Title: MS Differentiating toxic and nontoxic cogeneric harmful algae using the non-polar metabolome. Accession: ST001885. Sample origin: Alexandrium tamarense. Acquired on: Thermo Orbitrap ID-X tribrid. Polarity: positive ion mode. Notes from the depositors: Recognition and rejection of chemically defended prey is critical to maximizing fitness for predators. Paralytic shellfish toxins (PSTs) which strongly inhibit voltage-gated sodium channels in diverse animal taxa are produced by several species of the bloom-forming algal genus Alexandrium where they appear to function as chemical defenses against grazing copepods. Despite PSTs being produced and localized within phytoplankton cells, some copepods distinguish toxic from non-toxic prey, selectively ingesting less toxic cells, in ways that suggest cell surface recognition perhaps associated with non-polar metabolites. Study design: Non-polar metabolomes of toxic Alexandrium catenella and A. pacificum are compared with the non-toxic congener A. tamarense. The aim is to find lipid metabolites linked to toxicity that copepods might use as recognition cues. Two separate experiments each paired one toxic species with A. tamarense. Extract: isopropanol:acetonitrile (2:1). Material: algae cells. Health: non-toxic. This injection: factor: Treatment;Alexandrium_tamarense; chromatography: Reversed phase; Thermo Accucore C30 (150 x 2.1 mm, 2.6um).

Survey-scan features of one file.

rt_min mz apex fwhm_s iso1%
9.17 1004.864 1.1e6 4 82
9.17 1153.935 8.4e5 5 81
9.17 1219.058 5.3e5 5 85
9.17 1233.073 3.9e5 5 75
9.17 1183.057 3.4e5 5 94
9.19 834.791 5.0e5 4 52
9.20 1054.880 3.5e5 4 70
9.24 1495.297 1.5e6 3 97
9.24 1500.253 7.1e5 3 85
9.24 761.621 5.6e5 5 54
9.24 1222.995 8.3e5 11 83
9.26 1201.011 3.0e5 8 67
9.27 1405.251 3.6e5 4 119
9.28 906.849 5.0e5 3 49
9.29 928.833 1.2e6 4 60
9.29 1174.995 9.6e5 9 73
9.29 1124.979 7.2e5 6 -
9.29 666.619 4.0e5 3 58
9.29 1035.835 3.0e5 4 62
9.29 934.880 2.9e5 3 61
9.30 922.880 7.6e5 4 65
9.30 910.822 7.2e5 4 56
9.30 1080.896 6.9e5 4 77
9.30 1315.203 3.7e5 3 84
9.30 1263.172 3.2e5 3 117
9.30 778.765 3.2e5 4 58
9.31 1030.880 1.9e6 4 81
9.31 857.757 6.4e5 4 70
9.31 936.896 5.8e5 4 76
9.32 1072.948 4.5e5 3 -
9.33 1006.895 2.7e6 4 69
9.33 1076.972 5.5e5 4 62
9.33 1355.234 4.1e5 3 104
9.34 794.681 2.6e6 4 57
9.34 1048.948 2.0e6 4 78
9.34 1053.903 7.2e5 4 76
9.34 1119.026 4.5e5 4 95
9.34 1133.042 4.3e5 4 92
9.35 706.650 7.4e5 3 51
9.35 1395.266 7.1e5 3 101
9.35 909.788 5.3e5 4 49
9.35 974.911 5.0e5 4 69
9.35 988.927 4.7e5 4 67
9.36 1127.919 3.8e5 20 87
9.37 1122.964 1.7e6 9 74
9.37 822.755 9.8e5 2 -
9.37 850.786 9.4e5 2 55
9.37 848.770 9.0e5 3 -
9.37 896.770 8.7e5 3 -
9.37 868.739 8.6e5 3 -
9.37 700.627 7.1e5 2 46
9.37 750.559 6.7e5 28 54
9.37 877.805 6.0e5 3 -
9.37 1184.958 5.0e5 3 78
9.37 1193.042 2.9e5 8 97
9.38 765.578 3.1e5 18 -
9.39 1100.979 2.0e6 4 75
9.39 1105.935 5.7e5 4 88
9.39 1171.058 5.1e5 4 82
9.39 1185.073 3.8e5 5 83
9.40 1150.995 1.5e6 7 81
9.40 822.713 4.2e5 4 60
9.41 1124.979 1.7e6 5 81
9.41 1072.948 1.3e6 4 87
9.41 1143.026 3.7e5 3 77
9.41 1129.935 3.6e5 5 97
9.42 1126.995 2.7e6 4 86
9.42 1203.026 6.4e5 4 84
9.42 1006.880 5.8e5 4 76
9.42 1131.950 5.5e5 4 83
9.42 1050.943 5.5e5 3 80
9.42 1211.088 3.4e5 4 96
9.42 1077.903 3.2e5 3 64
9.42 1059.000 2.9e5 4 89
9.43 1000.927 1.1e6 3 66
9.43 1181.966 8.7e5 4 93
9.43 836.807 8.6e5 3 66
9.43 935.804 8.5e5 3 57
9.43 1014.943 7.8e5 3 74
9.43 1247.089 6.6e5 4 84
9.43 985.820 5.7e5 3 70
9.43 764.574 5.7e5 166 -
9.43 1261.105 5.6e5 3 96
9.43 1197.073 4.3e5 5 92
9.43 1064.958 4.0e5 4 68
9.44 880.870 8.3e5 4 59
9.44 954.849 7.6e5 4 64
9.44 894.885 7.5e5 4 58
9.44 815.747 6.4e5 4 56
9.44 864.838 4.0e5 3 62
9.44 1253.042 3.8e5 5 103
9.45 1032.896 1.3e6 4 76
9.46 1303.058 4.8e5 5 89
9.48 1098.964 4.4e5 8 91
9.48 1050.964 3.0e5 4 72
9.49 956.864 1.6e6 3 62
9.49 911.804 1.0e6 3 55
9.49 1173.073 4.4e5 4 84
9.50 1102.995 2.6e6 4 71
9.50 806.796 1.5e6 4 62
